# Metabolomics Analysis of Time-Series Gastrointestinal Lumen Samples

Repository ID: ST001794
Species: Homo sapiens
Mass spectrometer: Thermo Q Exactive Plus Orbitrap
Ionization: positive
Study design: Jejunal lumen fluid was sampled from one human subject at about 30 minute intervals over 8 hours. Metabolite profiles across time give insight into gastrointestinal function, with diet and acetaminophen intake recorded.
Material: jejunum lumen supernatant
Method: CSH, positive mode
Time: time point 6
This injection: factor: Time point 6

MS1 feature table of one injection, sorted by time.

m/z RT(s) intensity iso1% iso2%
668.3146 108 1.4e5 - -
594.3099 108 1.3e5 50 -
590.2982 108 1.2e5 27 28
127.8376 108 1.1e5 - -
1041.6909 108 1.1e5 - -
228.2334 108 9.5e4 - -
662.2982 108 8.9e4 - -
303.2331 108 8.7e4 - -
324.2908 109 1.1e5 - -
402.3593 109 2.0e5 - -
241.1746 109 8.3e4 - -
214.1509 109 3.0e5 11 -
214.0679 109 1.3e5 - -
143.1548 109 8.8e4 - -
260.1521 110 8.4e4 - -
214.1452 110 4.3e5 - -
468.3105 111 3.1e5 22 -
214.1197 111 8.6e4 - -
214.1130 111 1.2e5 - -
516.3912 111 1.1e5 - -
456.3700 111 1.1e5 - -
428.3386 112 3.9e5 35 -
472.3651 112 2.0e5 33 -
384.3122 112 4.1e5 28 -
412.3437 112 1.9e5 25 -
198.1785 112 1.6e5 - -
541.3370 113 1.4e5 17 -
122.0968 113 1.0e5 - -
434.0184 113 9.1e4 - -
536.3810 114 1.3e5 - -
362.9276 114 9.8e4 - -
346.8821 114 1.5e5 - -
196.1199 114 9.3e4 - -
326.3793 115 3.2e5 29 -
556.4440 115 1.0e5 - -
512.4173 116 1.2e5 - -
214.1480 116 5.0e5 - -
468.3909 116 1.1e5 22 -
214.0363 116 3.3e5 - -
424.3645 116 1.1e5 - -
414.8699 116 1.0e5 - -
214.1165 116 9.7e4 - -
178.1234 117 1.5e5 - -
380.3386 117 1.0e5 - -
196.1788 118 1.7e5 - -
125.9867 119 1.7e5 - -
152.9477 119 1.1e5 - -
214.0337 119 5.0e5 - -
462.3807 119 9.8e4 - -
164.9307 120 1.2e5 - -
214.1130 120 1.2e5 - -
213.2285 121 1.2e5 - -
425.2677 121 8.1e4 - -
214.1497 122 4.3e5 - -
196.2223 122 8.8e4 - -
198.1774 123 2.6e5 - -
197.1683 123 9.5e4 - -
196.1204 123 9.4e4 - -
225.2101 123 9.0e4 - -
334.3328 123 9.2e4 - -
198.1788 124 1.4e5 - -
159.0272 124 9.2e4 - -
356.9107 124 2.5e5 - -
167.0135 124 1.1e5 - -
214.0367 125 2.8e5 - -
278.8943 125 2.2e5 - -
341.3177 126 8.6e4 - -
439.2382 127 8.5e4 - -
214.0587 127 8.4e4 - -
393.2417 127 3.6e5 32 -
355.2856 127 2.7e5 20 -
263.2382 127 1.4e5 - -
424.8982 127 1.2e5 - -
337.2752 127 1.0e5 - -
507.2260 127 9.8e4 - -
214.1164 127 9.7e4 - -
140.0687 127 8.7e4 - -
372.3121 127 1.4e5 - -
214.0679 127 1.3e5 - -
401.2678 128 2.5e5 28 -
158.0351 129 9.5e4 - -
252.0469 129 1.1e5 - -
214.1477 130 5.0e5 12 -
196.2199 130 1.0e5 - -
430.9153 130 8.9e4 - -
460.8695 130 8.9e4 - -
214.0644 131 1.1e5 - -
214.0713 132 2.2e5 - -
464.3235 132 2.2e5 30 -
492.3547 132 1.8e5 - -
214.0314 133 4.9e5 - -
469.2791 133 1.6e5 - -
524.1438 133 8.8e4 - -
131.0907 133 5.0e5 - -
377.2676 133 3.7e5 20 -
1069.7207 133 2.3e5 49 -
604.3137 133 1.7e5 47 47
524.1549 133 1.5e5 - -
614.3430 134 5.5e5 26 -
131.0938 134 3.2e5 - -
